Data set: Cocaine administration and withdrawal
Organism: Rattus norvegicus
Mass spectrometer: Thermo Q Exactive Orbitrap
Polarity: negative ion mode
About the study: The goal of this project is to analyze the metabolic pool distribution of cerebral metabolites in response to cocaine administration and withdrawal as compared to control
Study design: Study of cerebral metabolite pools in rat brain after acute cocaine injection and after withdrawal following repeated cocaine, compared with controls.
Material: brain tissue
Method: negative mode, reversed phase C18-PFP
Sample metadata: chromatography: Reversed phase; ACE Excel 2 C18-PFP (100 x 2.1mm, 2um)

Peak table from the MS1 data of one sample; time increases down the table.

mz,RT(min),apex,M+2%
529.8,0.65,2.2e4,-
711.1,0.65,2.2e4,-
691.0,0.65,2.1e4,-
499.8,0.65,2.1e4,-
875.0,0.65,2.1e4,-
651.0,0.65,2.0e4,-
556.3,0.65,2.0e4,-
764.9,0.65,2.0e4,-
820.7,0.65,2.0e4,-
599.9,0.65,2.0e4,-
461.9,0.65,1.9e4,-
884.4,0.65,1.9e4,-
663.6,0.65,1.9e4,-
804.6,0.65,1.8e4,-
984.8,0.65,1.8e4,-
643.0,0.65,1.8e4,-
521.1,0.65,1.7e4,-
909.0,0.65,1.7e4,-
712.9,0.65,1.7e4,-
598.0,0.65,1.7e4,-
784.0,0.65,1.6e4,-
316.1,0.65,1.6e4,-
454.0,0.65,1.6e4,-
722.8,0.65,1.6e4,-
671.8,0.65,1.6e4,-
533.1,0.65,1.6e4,-
686.9,0.65,1.6e4,-
807.8,0.65,1.5e4,-
659.9,0.65,1.5e4,-
600.9,0.65,1.4e4,-
621.8,0.65,1.4e4,-
639.9,0.65,1.3e4,-
254.2,0.65,1.3e4,-
211.0,0.65,1.3e4,-
256.3,0.65,1.2e4,-
331.1,0.66,4.3e4,-
400.0,0.66,3.9e4,-
423.0,0.66,3.7e4,-
431.9,0.66,3.5e4,-
310.1,0.66,3.5e4,-
415.9,0.66,3.1e4,-
471.0,0.66,3.1e4,-
961.9,0.66,2.9e4,-
684.8,0.66,2.7e4,-
772.8,0.66,2.7e4,-
317.3,0.66,2.7e4,-
371.0,0.66,2.5e4,-
754.3,0.66,2.5e4,-
825.8,0.66,2.4e4,-
915.3,0.66,2.3e4,-
919.5,0.66,2.2e4,-
435.0,0.66,2.2e4,-
866.0,0.66,2.2e4,-
540.2,0.66,2.1e4,-
911.3,0.66,2.1e4,-
437.9,0.66,2.1e4,-
837.9,0.66,2.1e4,-
849.9,0.66,2.0e4,-
593.9,0.66,1.9e4,-
930.7,0.66,1.9e4,-
765.9,0.66,1.9e4,-
537.1,0.66,1.9e4,-
577.9,0.66,1.9e4,-
637.8,0.66,1.9e4,-
661.0,0.66,1.8e4,-
889.8,0.66,1.7e4,-
662.9,0.66,1.7e4,-
854.8,0.66,1.6e4,-
408.9,0.66,1.5e4,-
265.0,0.66,1.5e4,-
625.1,0.66,1.4e4,-
548.8,0.66,1.3e4,-
612.0,0.66,1.3e4,-
674.4,0.66,1.3e4,-
149.1,0.67,4.4e4,-
200.9,0.67,4.2e4,-
144.1,0.67,4.1e4,-
270.0,0.67,3.7e4,-
208.0,0.67,3.6e4,-
130.1,0.67,3.5e4,-
406.0,0.67,3.3e4,-
801.2,0.67,3.2e4,-
411.0,0.67,3.2e4,-
383.0,0.67,2.9e4,-
629.0,0.67,2.9e4,-
997.7,0.67,2.8e4,-
225.0,0.67,2.8e4,-
634.8,0.67,2.7e4,-
893.8,0.67,2.7e4,-
157.1,0.67,2.7e4,-
269.1,0.67,2.6e4,-
793.6,0.67,2.6e4,-
103.0,0.67,2.6e4,-
779.9,0.67,2.5e4,-
306.1,0.67,2.5e4,-
159.0,0.67,2.5e4,-
934.6,0.67,2.4e4,-
794.7,0.67,2.4e4,-
775.9,0.67,2.3e4,-
409.9,0.67,2.3e4,-
